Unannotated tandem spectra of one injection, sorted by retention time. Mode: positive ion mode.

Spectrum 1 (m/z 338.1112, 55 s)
idx	Product m/z	Rel. Int.
1	338.1079	999
2	299.2924	297
3	293.1844	257
4	257.2361	351
5	197.0123	270
6	194.9888	257
7	120.0787	324

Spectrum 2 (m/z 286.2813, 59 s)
idx	Product m/z	Rel. Int.
1	286.2800	999
2	284.1520	250
3	250.1147	262
4	247.2397	262
5	241.2337	250
6	229.2146	300
7	229.1514	237
8	215.2157	337
9	209.1797	250
10	199.1585	275
11	185.0061	262
12	177.1652	237
13	173.1549	237
14	171.1359	250
15	167.1423	200
16	163.1489	724
17	159.1365	250
18	155.1078	287
19	149.1277	237
20	139.1515	237
21	135.1138	237
22	131.1033	225
23	125.0928	262
24	123.1198	275
25	117.0905	474
26	113.0623	250
27	108.0931	250
28	97.1036	362

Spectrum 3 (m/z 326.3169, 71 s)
idx	Product m/z	Rel. Int.
1	304.2850	31
2	303.2872	210
3	287.2820	47
4	286.2797	221
5	285.2772	999
6	267.2666	167
7	249.2522	44
8	229.2136	31
9	215.2034	47
10	173.1539	49
11	165.1603	54
12	152.1484	40
13	151.1410	31
14	141.1546	31
15	137.1326	33
16	135.1131	53
17	125.1041	41
18	121.0962	33
19	117.0889	33
20	111.0775	33

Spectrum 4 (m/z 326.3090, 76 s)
idx	Product m/z	Rel. Int.
1	304.2912	81
2	303.2899	133
3	293.0280	52
4	286.2792	185
5	285.2772	999
6	268.2801	52
7	267.2674	261
8	265.0012	59
9	249.7345	66
10	201.1880	47
11	193.1940	55
12	187.1650	45
13	182.1642	52
14	163.1352	57
15	159.1347	43
16	157.1175	45
17	151.1442	45
18	133.1023	45
19	120.0787	45
20	111.1175	104
21	109.1017	66
22	103.0723	57
23	95.0801	55
24	95.0497	50

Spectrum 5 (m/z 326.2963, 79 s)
idx	Product m/z	Rel. Int.
1	303.2877	264
2	293.0448	53
3	287.2834	68
4	286.2814	342
5	285.2770	999
6	285.1651	40
7	284.0649	42
8	268.2760	135
9	267.2645	272
10	249.2508	72
11	247.2428	49
12	215.2029	53
13	212.1120	53
14	202.1777	40
15	201.1838	57
16	191.1847	42
17	173.1497	42
18	163.1478	74
19	145.1218	38
20	140.1130	40
21	138.1355	57
22	136.1170	40
23	133.1045	46
24	121.1004	42
25	117.0900	40
26	115.0753	51
27	113.1225	40
28	109.1016	38

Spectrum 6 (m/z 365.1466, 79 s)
idx	Product m/z	Rel. Int.
1	321.2398	922
2	270.0806	730
3	206.1006	730
4	205.0973	500
5	203.0749	999
6	188.0721	769
7	184.1148	846
8	170.0608	653
9	160.0719	730
10	146.0544	653
11	118.0611	807
12	105.0291	846

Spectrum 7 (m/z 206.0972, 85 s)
idx	Product m/z	Rel. Int.
1	189.0746	116
2	188.0698	999
3	170.0581	69
4	159.0907	121
5	147.0622	63
6	146.0593	358
7	144.0778	75
8	143.0718	81
9	142.0636	69
10	132.0801	62
11	130.0637	71
12	127.0491	35
13	119.0634	35
14	118.0625	134
15	117.0565	137
16	115.0546	143

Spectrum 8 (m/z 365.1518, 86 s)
idx	Product m/z	Rel. Int.
1	363.1989	265
2	334.1056	489
3	332.1171	428
4	323.1458	489
5	264.0830	408
6	252.0935	387
7	237.1874	428
8	205.0992	591
9	188.0690	999
10	164.0303	387
11	146.0610	428
12	106.0381	387

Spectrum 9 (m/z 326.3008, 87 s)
idx	Product m/z	Rel. Int.
1	303.2863	248
2	301.0528	56
3	287.0754	51
4	286.2816	105
5	285.2778	999
6	284.2628	54
7	267.2670	87
8	249.2538	41
9	243.2390	54
10	234.2325	49
11	233.2082	87
12	232.2801	67
13	219.1890	54
14	215.0525	54
15	206.9864	51
16	173.1419	61
17	159.1351	54
18	157.2023	54
19	154.1709	54
20	151.1446	49
21	137.1349	49
22	120.0809	54
23	117.0953	56
24	109.0994	61
25	103.0750	61
26	101.8987	49
27	95.0846	44
28	95.0109	72

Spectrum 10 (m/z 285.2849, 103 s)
idx	Product m/z	Rel. Int.
1	267.0551	465
2	265.2503	465
3	247.2409	813
4	244.2323	465
5	229.2177	534
6	215.2003	906
7	215.0962	511
8	205.1925	534
9	201.1841	488
10	182.1616	488
11	173.1509	906
12	163.1519	557
13	159.1442	465
14	157.1151	488
15	149.1396	511
16	146.1249	581
17	139.1131	604
18	135.1185	999
19	132.1132	511
20	126.1000	441
21	125.1285	488
22	113.0962	488
23	111.1196	581
24	103.0737	488
25	101.0629	465
26	100.8797	488
27	98.1074	511
28	89.0589	627

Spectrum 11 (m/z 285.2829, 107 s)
idx	Product m/z	Rel. Int.
1	247.2385	456
2	223.2060	456
3	219.1930	271
4	215.1998	326
5	201.1817	391
6	191.1772	326
7	187.1642	337
8	181.1580	271
9	174.1556	391
10	173.1506	662
11	163.1442	315
12	159.1365	554
13	153.1277	608
14	149.1271	402
15	145.1196	554
16	139.1091	934
17	137.1381	271
18	136.1169	282
19	135.1133	424
20	129.0845	282
21	125.0956	999
22	118.0934	261
23	111.1173	271
24	111.0788	348
25	107.0456	261
26	103.0748	967
27	97.0641	478
28	93.0684	282

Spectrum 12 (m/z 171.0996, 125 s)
idx	Product m/z	Rel. Int.
1	171.0980	999
2	169.0487	176
3	165.0939	32
4	156.1349	44
5	155.1056	61
6	153.0917	32
7	151.0738	68
8	151.0392	36
9	148.0202	39
10	144.9785	39
11	142.0594	65
12	141.0523	186
13	140.9374	44
14	136.0453	38
15	135.0797	27
16	127.0687	32
17	126.0297	51
18	123.0490	43
19	119.0809	41
20	112.9526	36
21	111.0411	39
22	111.0032	36
23	109.0255	38
24	106.9800	44
25	97.0685	38
26	96.9588	36

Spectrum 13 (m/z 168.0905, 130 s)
idx	Product m/z	Rel. Int.
1	168.0873	829
2	151.0370	103
3	150.1218	314
4	150.0904	129
5	149.9613	113
6	149.1165	999
7	143.9984	103
8	141.0526	422
9	139.0694	113
10	137.9790	103
11	132.1109	113
12	131.1074	397
13	129.0190	103
14	126.0308	113
15	125.0585	113
16	123.0767	98
17	117.9682	149
18	117.0907	216
19	111.0074	77
20	109.0627	118
21	107.0497	113
22	105.0718	139
23	98.9421	103

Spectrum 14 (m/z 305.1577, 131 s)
idx	Product m/z	Rel. Int.
1	305.1568	999
2	293.0413	58
3	285.2749	99
4	273.1026	107
5	249.0498	55
6	241.0878	123
7	233.1413	69
8	223.0914	66
9	221.0471	58
10	181.0575	60
11	169.0563	55
12	166.0376	58
13	161.9639	58
14	157.0825	52
15	156.0750	66
16	154.0868	66
17	154.0696	66
18	153.0681	55
19	152.0614	55
20	147.0708	82
21	144.1225	52
22	138.0601	230
23	137.0596	469
24	130.0871	58
25	123.0444	55
26	122.0540	63
27	122.0347	107
28	94.0405	60

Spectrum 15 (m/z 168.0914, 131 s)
idx	Product m/z	Rel. Int.
1	168.0890	528
2	166.0944	66
3	165.0425	57
4	151.1249	63
5	151.0369	57
6	150.1189	75
7	149.9653	63
8	149.1165	999
9	147.0333	42
10	143.1027	69
11	141.0883	75
12	141.0502	63
13	138.0583	57
14	132.1099	110
15	131.1064	221
16	123.0430	69
17	117.0907	301
18	112.0477	81
19	111.0063	63
20	106.0441	63
21	105.0290	57

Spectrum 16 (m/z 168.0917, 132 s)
idx	Product m/z	Rel. Int.
1	168.0905	978
2	156.0278	500
3	150.1167	375
4	149.1169	853
5	131.1079	999
6	130.0486	416
7	121.0507	416
8	120.0777	520
9	118.0935	437
10	117.0881	770
11	98.9559	458

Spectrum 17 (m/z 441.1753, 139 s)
idx	Product m/z	Rel. Int.
1	441.1718	999
2	439.1938	34
3	432.6953	72
4	423.1947	55
5	423.1129	46
6	419.2285	55
7	415.2284	48
8	350.1340	63
9	347.1864	48
10	318.1294	48
11	316.1573	46
12	304.0025	48
13	297.9424	53
14	251.0936	60
15	249.1912	51
16	245.0688	55
17	212.0512	46
18	183.1342	58
19	170.0635	51
20	139.0765	55
21	139.0366	63
22	136.0428	46
23	119.0504	53
24	101.1175	46

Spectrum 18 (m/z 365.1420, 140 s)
idx	Product m/z	Rel. Int.
1	363.1676	771
2	363.0713	542
3	346.1462	600
4	345.1482	657
5	335.1783	542
6	289.1102	542
7	259.1036	542
8	246.1312	600
9	245.0874	571
10	245.0439	600
11	235.0578	657
12	223.1183	628
13	209.8509	600
14	204.0819	542
15	203.0777	542
16	194.0405	685
17	186.1179	600
18	185.1183	628
19	171.1073	999
20	167.1232	571
21	157.1175	600
22	145.0885	600
23	144.1226	571
24	143.1124	999
25	137.0581	571
26	131.0960	685
27	129.1025	485
28	110.0667	600

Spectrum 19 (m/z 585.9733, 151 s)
idx	Product m/z	Rel. Int.
1	585.9712	999
2	584.2623	68
3	584.1969	82
4	584.1584	71
5	583.6204	74
6	583.2605	88
7	582.8809	71
8	581.2645	77
9	579.6359	66
10	567.8400	66
11	550.6138	77
12	532.2897	71
13	482.2556	66
14	480.2206	88
15	467.7789	77
16	454.7473	63
17	352.1497	68
18	337.0953	63
19	325.1590	90
20	323.1461	96
21	283.1551	96
22	217.0851	93
23	203.0597	66
24	189.0841	63
25	186.1246	79
26	129.0997	96
27	116.0391	71
28	110.0685	68

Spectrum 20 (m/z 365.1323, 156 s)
idx	Product m/z	Rel. Int.
1	365.1350	999
2	363.1938	63
3	345.9021	71
4	334.3743	60
5	305.0988	68
6	271.1174	60
7	246.1437	57
8	234.1280	57
9	223.0767	54
10	199.0492	57
11	143.1100	63
12	113.0729	71
13	109.0627	54

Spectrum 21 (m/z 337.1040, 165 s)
idx	Product m/z	Rel. Int.
1	337.1031	999
2	335.1724	52
3	331.2079	111
4	330.6581	78
5	299.1763	67
6	277.1080	74
7	266.9010	70
8	251.1368	70
9	247.1126	107
10	143.1183	81
11	133.0861	70
12	127.0103	78

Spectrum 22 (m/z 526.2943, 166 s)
idx	Product m/z	Rel. Int.
1	526.2889	999
2	487.9179	396
3	365.1255	585
4	354.7997	430
5	337.1045	500
6	325.0999	448
7	321.1009	430
8	296.1469	396
9	283.1492	809
10	281.1397	981
11	281.1122	362
12	268.1346	465
13	268.0815	655
14	267.1607	689
15	263.0900	430
16	245.0937	362
17	238.1128	396
18	227.1275	396
19	226.0650	379
20	221.9557	413
21	209.9430	362
22	197.0989	465
23	182.0569	344
24	181.0496	620
25	174.0692	396
26	165.0912	344
27	149.0910	362
28	124.0387	344

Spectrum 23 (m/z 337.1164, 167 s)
idx	Product m/z	Rel. Int.
1	335.2016	719
2	335.1418	559
3	319.1768	759
4	318.0909	759
5	267.0867	879
6	263.1503	959
7	261.1544	879
8	239.0990	999
9	179.0651	799
10	177.1097	959
11	115.0563	879
12	96.0429	839
13	95.0266	799

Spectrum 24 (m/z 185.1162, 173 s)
idx	Product m/z	Rel. Int.
1	185.1135	999
2	183.0962	121
3	181.9548	76
4	167.9723	83
5	167.1043	76
6	165.0834	83
7	163.9386	55
8	160.0743	87
9	152.0452	73
10	151.1102	73
11	151.0686	83
12	143.9936	66
13	141.9586	66
14	139.1101	125
15	129.9465	69
16	128.9693	76
17	125.0617	83
18	123.0775	73
19	123.0400	76
20	122.1067	76
21	121.0982	160
22	96.9586	87
23	93.0694	66

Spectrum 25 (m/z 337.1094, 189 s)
idx	Product m/z	Rel. Int.
1	335.1857	999
2	335.1476	702
3	315.0691	621
4	283.1570	513
5	281.0903	513
6	263.1238	540
7	228.1561	567
8	227.1362	513
9	222.0828	702
10	188.0117	513
11	177.0907	594
12	171.1358	594
13	155.1053	594
14	152.9585	513
15	134.0718	594
16	119.0785	594
17	115.0539	567
18	114.0877	540

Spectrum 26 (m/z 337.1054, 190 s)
idx	Product m/z	Rel. Int.
1	337.1010	999
2	335.2253	69
3	335.1817	314
4	331.0594	77
5	321.1611	73
6	319.1370	84
7	303.1397	69
8	302.1727	84
9	301.1594	109
10	299.0695	73
11	283.1505	124
12	282.0945	84
13	253.1611	80
14	249.0372	84
15	245.0343	113
16	229.0610	69
17	225.1093	84
18	215.1485	77
19	215.0814	69
20	209.1134	211
21	201.0737	69
22	184.0715	69
23	160.0441	91
24	159.1149	84
25	139.0787	80
26	124.0809	80
27	114.0920	98

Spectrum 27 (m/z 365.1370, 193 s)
idx	Product m/z	Rel. Int.
1	365.1334	999
2	363.1719	142
3	329.2030	68
4	309.1721	68
5	296.1416	85
6	295.1265	121
7	291.0811	85
8	275.1953	92
9	271.0618	85
10	264.1151	100
11	251.1953	68
12	243.0933	71
13	228.0723	78
14	221.0680	103
15	215.1779	68
16	211.1345	68
17	189.0875	96
18	185.1167	53
19	181.0497	68
20	167.0692	85
21	164.0710	78
22	155.0709	57
23	151.0688	75
24	147.0811	75
25	137.0594	203
26	133.0653	60
27	123.0379	71

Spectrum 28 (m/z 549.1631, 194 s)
idx	Product m/z	Rel. Int.
1	549.1561	999
2	546.6466	29
3	528.6409	33
4	513.3345	33
5	473.2219	35
6	457.2484	33
7	457.1762	35
8	445.4724	33
9	365.1478	28
10	365.1385	45
11	343.1032	24
12	338.1065	59
13	337.1935	35
14	337.1056	118
15	331.0381	33
16	284.0316	40
17	277.0487	38
18	273.0294	38
19	243.1213	33
20	233.0738	64
21	211.1721	33
22	182.0480	36
23	181.0487	101
24	177.0089	35
25	154.0648	35
26	153.0500	29
27	151.0395	40

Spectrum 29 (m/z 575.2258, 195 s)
idx	Product m/z	Rel. Int.
1	572.8832	106
2	501.2976	83
3	447.1314	79
4	404.1382	83
5	381.0464	155
6	367.1438	79
7	366.9648	106
8	366.1354	276
9	366.0948	76
10	365.1334	999
11	363.2002	83
12	363.0373	76
13	337.1052	79
14	321.1686	76
15	269.1373	95
16	235.0945	102
17	233.0322	91
18	217.0807	72
19	215.0117	76
20	209.0716	76
21	197.0125	87
22	189.0629	110
23	181.0511	76
24	176.0790	87
25	151.0981	72
26	148.1241	72
27	133.0872	76
28	105.0332	83

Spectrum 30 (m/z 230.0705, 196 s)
idx	Product m/z	Rel. Int.
1	230.0710	96
2	216.0684	74
3	214.0770	70
4	212.1002	200
5	211.9153	78
6	211.1269	63
7	211.0954	518
8	207.0465	70
9	165.1015	111
10	163.9412	89
11	150.0600	174
12	149.0595	999
13	147.1120	70
14	129.0214	115
15	128.9333	74
16	106.0381	89
17	105.0323	426

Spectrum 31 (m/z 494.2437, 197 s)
idx	Product m/z	Rel. Int.
1	479.2658	97
2	345.1418	68
3	314.0941	115
4	313.0909	323
5	298.1411	86
6	297.1476	216
7	295.0817	128
8	281.1340	70
9	279.1429	102
10	222.0031	65
11	211.0536	78
12	185.0795	269
13	184.0698	78
14	177.0724	63
15	169.0483	193
16	154.0649	86
17	153.0551	138
18	151.0388	999
19	149.0595	57
20	138.0328	60
21	132.0989	102
22	125.0588	159
23	123.0439	94
24	111.0441	63
25	108.0188	104
26	107.0539	63
27	99.0430	57
28	93.0350	68

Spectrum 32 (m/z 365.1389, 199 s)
idx	Product m/z	Rel. Int.
1	365.1336	999
2	363.2204	71
3	363.1839	73
4	349.1915	56
5	347.1605	48
6	323.1741	48
7	309.1662	109
8	308.0998	48
9	294.0737	53
10	280.1614	51
11	277.1313	56
12	277.1015	48
13	273.0457	48
14	266.1578	56
15	252.1386	51
16	249.1410	48
17	201.1078	51
18	197.1352	51
19	173.1340	53
20	170.1075	63
21	169.0952	53
22	167.0699	48
23	166.0480	53
24	160.0543	51
25	147.1215	51
26	120.0787	48
27	103.0539	48
28	95.0846	48

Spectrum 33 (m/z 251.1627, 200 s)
idx	Product m/z	Rel. Int.
1	251.1597	999
2	249.1432	34
3	233.1108	34
4	229.9947	40
5	220.0874	56
6	207.0915	43
7	206.0348	36
8	205.0827	38
9	193.1192	38
10	190.1770	34
11	190.1112	36
12	189.0702	43
13	177.1172	49
14	176.0630	34
15	175.1067	43
16	169.9492	36
17	166.9894	34
18	165.0906	43
19	160.0567	36
20	151.0735	34
21	149.1297	40
22	147.1166	38
23	141.0694	45
24	137.1315	34
25	133.1021	34
26	131.0002	36
27	98.0443	40
28	97.9872	42

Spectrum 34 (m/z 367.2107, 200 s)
idx	Product m/z	Rel. Int.
1	367.2100	560
2	365.2328	80
3	365.1827	137
4	365.1319	999
5	352.1156	80
6	325.7810	57
7	311.1640	108
8	310.1758	91
9	309.1647	46
10	304.2484	60
11	293.1310	40
12	291.1559	60
13	252.1280	63
14	251.1230	225
15	250.1082	54
16	243.1023	77
17	230.1123	68
18	222.1269	46
19	213.0858	65
20	205.1298	54
21	185.1095	77
22	137.0999	68
23	125.0928	57
24	123.0423	48
25	121.0610	80
26	119.0850	54

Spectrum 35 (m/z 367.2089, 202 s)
idx	Product m/z	Rel. Int.
1	367.2053	283
2	365.2866	78
3	365.1911	297
4	365.1349	999
5	351.6643	84
6	334.2467	71
7	309.1671	152
8	293.1393	74
9	291.1451	67
10	291.1112	74
11	285.2857	71
12	284.1284	67
13	265.1484	84
14	253.9842	67
15	252.1232	78
16	251.1689	67
17	251.1222	216
18	248.0655	64
19	195.0908	67
20	193.0943	84
21	171.0811	74
22	163.0765	64
23	161.0966	81
24	156.0128	71
25	148.0634	71
26	147.1165	71
27	125.1017	64
28	95.0438	81

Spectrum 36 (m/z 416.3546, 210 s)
idx	Product m/z	Rel. Int.
1	416.3517	999
2	410.1837	59
3	401.8351	68
4	401.2159	59
5	399.1772	59
6	399.1097	59
7	398.3356	71
8	388.1285	59
9	386.1218	65
10	381.0364	68
11	366.1158	62
12	337.2050	65
13	293.1761	65
14	286.1194	59
15	283.0874	62
16	267.0992	65
17	254.1841	59
18	239.1017	62
19	223.1301	65
20	221.1478	65
21	209.0768	68
22	205.1085	59
23	199.1530	59
24	185.0467	65
25	141.0553	71
26	111.0462	59
27	98.0946	103
28	97.0684	71

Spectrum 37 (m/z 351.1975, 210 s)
idx	Product m/z	Rel. Int.
1	349.1975	697
2	311.0521	218
3	295.0871	250
4	293.1334	229
5	291.1353	208
6	291.0641	218
7	278.9846	250
8	275.0336	271
9	273.1706	229
10	263.0724	218
11	258.2640	271
12	225.1132	500
13	222.1482	218
14	221.0803	229
15	197.0850	541
16	193.0448	208
17	183.0669	229
18	182.1348	260
19	181.1310	604
20	171.0641	999
21	170.0563	728
22	165.0886	218
23	155.1302	250
24	154.1203	583
25	153.0497	198
26	141.0341	250
27	139.0384	208
28	113.0624	250

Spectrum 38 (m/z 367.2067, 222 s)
idx	Product m/z	Rel. Int.
1	367.2048	268
2	365.1862	160
3	365.1336	999
4	351.0760	50
5	344.7126	53
6	291.1185	44
7	291.0845	64
8	288.0667	46
9	279.1474	48
10	275.1986	48
11	271.1601	46
12	263.0500	48
13	243.1031	46
14	226.1100	48
15	204.0934	48
16	199.0885	44
17	196.0942	80
18	195.0981	557
19	193.1250	55
20	155.0832	46
21	154.0648	46
22	145.0981	44
23	138.0702	46
24	134.1042	50
25	123.1151	44
26	123.0423	44
27	105.0678	44
28	99.0391	46

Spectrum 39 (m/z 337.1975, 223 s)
idx	Product m/z	Rel. Int.
1	337.1979	999
2	335.1910	683
3	295.1111	333
4	294.0363	385
5	267.1416	350
6	252.1091	333
7	201.0937	456
8	171.0684	350
9	161.0949	385
10	149.0838	403
11	135.0868	385
12	128.0611	385

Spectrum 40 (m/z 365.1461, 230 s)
idx	Product m/z	Rel. Int.
1	363.2543	723
2	363.2102	689
3	363.1828	448
4	337.1056	551
5	333.2079	999
6	333.1389	689
7	301.2145	723
8	293.2035	551
9	285.0809	654
10	251.0901	758
11	238.0634	689
12	206.0689	792
13	205.1424	861
14	201.1582	654
15	178.0709	758
16	173.0501	654
17	159.1173	826
18	129.0573	654
19	95.0496	689

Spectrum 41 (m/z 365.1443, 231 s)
idx	Product m/z	Rel. Int.
1	363.2131	999
2	363.1694	703
3	348.1869	740
4	347.1823	963
5	327.1999	629
6	326.0250	703
7	313.2119	777
8	311.1114	777
9	295.0833	777
10	247.1332	814
11	222.0531	777
12	187.1131	814
13	165.0833	777
14	149.0970	852
15	149.0585	852
16	129.0889	814
17	125.0950	777
18	123.1149	888
19	105.0351	852

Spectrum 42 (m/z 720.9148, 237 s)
idx	Product m/z	Rel. Int.
1	720.9109	999
2	719.0671	82
3	705.7899	86
4	688.4169	79
5	687.4285	121
6	607.3806	79
7	599.3998	102
8	543.3001	86
9	535.3494	76
10	379.1721	89
11	335.1745	76
12	296.1322	89
13	295.1430	194
14	276.1685	127
15	267.1478	311
16	258.1534	86
17	252.1595	79
18	233.1618	114
19	228.1743	76
20	219.1357	105
21	215.1253	98
22	211.1384	174
23	183.1503	86
24	177.0882	79
25	133.0999	111
26	120.0771	143
27	114.1006	73
28	107.0826	89

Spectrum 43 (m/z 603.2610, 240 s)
idx	Product m/z	Rel. Int.
1	594.6276	66
2	568.0674	58
3	519.3017	51
4	487.7463	49
5	481.3000	53
6	417.2481	51
7	388.7199	66
8	367.0939	53
9	366.1376	187
10	365.1336	999
11	363.2036	61
12	341.1887	49
13	335.0797	58
14	323.2203	49
15	295.1689	51
16	262.1126	63
17	261.1068	117
18	243.1303	56
19	238.0605	49
20	219.1374	49
21	205.0998	53
22	172.0682	56
23	168.0702	49
24	145.0237	49
25	133.0952	49
26	108.0538	56
27	107.0826	53
28	95.0845	51

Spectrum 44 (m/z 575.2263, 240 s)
idx	Product m/z	Rel. Int.
1	560.3227	67
2	533.3132	71
3	464.2081	74
4	374.1979	67
5	363.0861	88
6	358.0835	108
7	350.2528	74
8	340.0657	71
9	338.1105	203
10	337.1017	999
11	336.1797	95
12	334.1777	78
13	329.1990	71
14	309.1648	67
15	301.1319	88
16	277.1079	88
17	262.1118	186
18	261.1074	520
19	245.1495	64
20	233.1109	67
21	227.1602	78
22	207.0720	71
23	203.1059	88
24	202.1323	78
25	183.1152	91
26	150.9807	64
27	131.0845	64
28	127.9913	67

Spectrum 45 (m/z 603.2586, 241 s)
idx	Product m/z	Rel. Int.
1	565.0722	77
2	549.4438	77
3	507.1681	77
4	442.1758	84
5	439.9545	95
6	411.2595	80
7	384.9857	80
8	371.0396	84
9	367.1529	77
10	366.1919	88
11	366.1375	241
12	365.1350	999
13	331.1645	84
14	315.1928	91
15	301.1700	84
16	276.1458	77
17	261.1085	249
18	251.1565	80
19	236.1320	77
20	218.9741	80
21	202.0562	80
22	171.0787	106
23	160.1172	77
24	131.0823	88
25	125.0995	77
26	117.0673	80
27	104.0574	88
28	91.0493	73

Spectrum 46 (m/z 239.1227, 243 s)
idx	Product m/z	Rel. Int.
1	237.1026	80
2	221.1387	58
3	201.1075	61
4	171.1046	56
5	165.0757	46
6	164.0788	168
7	163.0738	999
8	149.0569	56
9	139.0060	66
10	123.0433	46
11	106.0344	158
12	105.0677	49
13	105.0325	450

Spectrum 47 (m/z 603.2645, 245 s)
idx	Product m/z	Rel. Int.
1	515.1733	68
2	498.2746	78
3	460.1731	68
4	404.7854	88
5	367.2005	120
6	367.1542	78
7	367.1014	68
8	366.1400	257
9	365.1903	179
10	365.1341	999
11	337.0916	65
12	281.1403	104
13	267.1055	65
14	263.1077	68
15	262.1155	130
16	261.1086	199
17	227.1542	65
18	216.0213	72
19	209.1054	72
20	197.0094	78
21	193.1192	72
22	160.9852	85
23	138.9943	72
24	135.1121	65
25	117.0715	65
26	115.0475	65
27	104.1040	85
28	101.0634	78

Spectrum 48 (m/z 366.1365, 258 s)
idx	Product m/z	Rel. Int.
1	366.1359	999
2	328.0563	158
3	293.1705	143
4	275.1124	158
5	273.1866	165
6	259.0695	165
7	251.1216	143
8	233.0895	150
9	229.1241	173
10	223.0645	173
11	213.1206	143
12	205.1253	225
13	185.1089	120
14	161.0921	158
15	152.0157	143
16	141.0811	150
17	125.0638	158
18	117.0844	158

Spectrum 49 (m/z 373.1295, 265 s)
idx	Product m/z	Rel. Int.
1	373.1280	999
2	371.2428	93
3	371.1875	78
4	348.1652	89
5	341.0597	104
6	320.2180	89
7	316.0866	93
8	315.0895	230
9	311.0691	126
10	296.0697	85
11	291.0404	93
12	282.0493	137
13	269.0818	82
14	267.0611	78
15	254.0584	89
16	244.0707	126
17	238.0699	82
18	221.1951	89
19	220.1467	82
20	215.0963	85
21	207.0322	74
22	199.1293	82
23	197.0403	78
24	181.0871	93
25	181.0110	78
26	179.0302	97
27	165.0580	89
28	149.0547	74

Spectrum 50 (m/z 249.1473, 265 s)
idx	Product m/z	Rel. Int.
1	249.1454	999
2	247.1277	285
3	232.1286	79
4	232.0832	71
5	213.1297	75
6	207.9830	71
7	158.9621	90
8	155.1154	75
9	147.1159	90
10	144.0797	79
11	137.0628	86
12	132.1498	75

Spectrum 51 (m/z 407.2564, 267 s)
idx	Product m/z	Rel. Int.
1	407.2504	999
2	405.2329	62
3	405.0978	44
4	367.2466	42
5	353.2323	73
6	344.1737	55
7	337.1320	44
8	324.1398	51
9	313.1967	44
10	279.2270	44
11	265.1435	51
12	241.0856	42
13	240.1589	79
14	227.1395	42
15	215.1778	44
16	191.0665	57
17	189.0766	51
18	171.1012	86
19	139.0694	49
20	139.0478	128
21	135.0822	51
22	131.9738	42
23	131.0800	46
24	125.0907	53
25	122.0420	49
26	121.0405	86
27	93.0579	49
28	93.0440	97

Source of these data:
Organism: Homo sapiens
Instrument: maXis
Material: skin swab
Project: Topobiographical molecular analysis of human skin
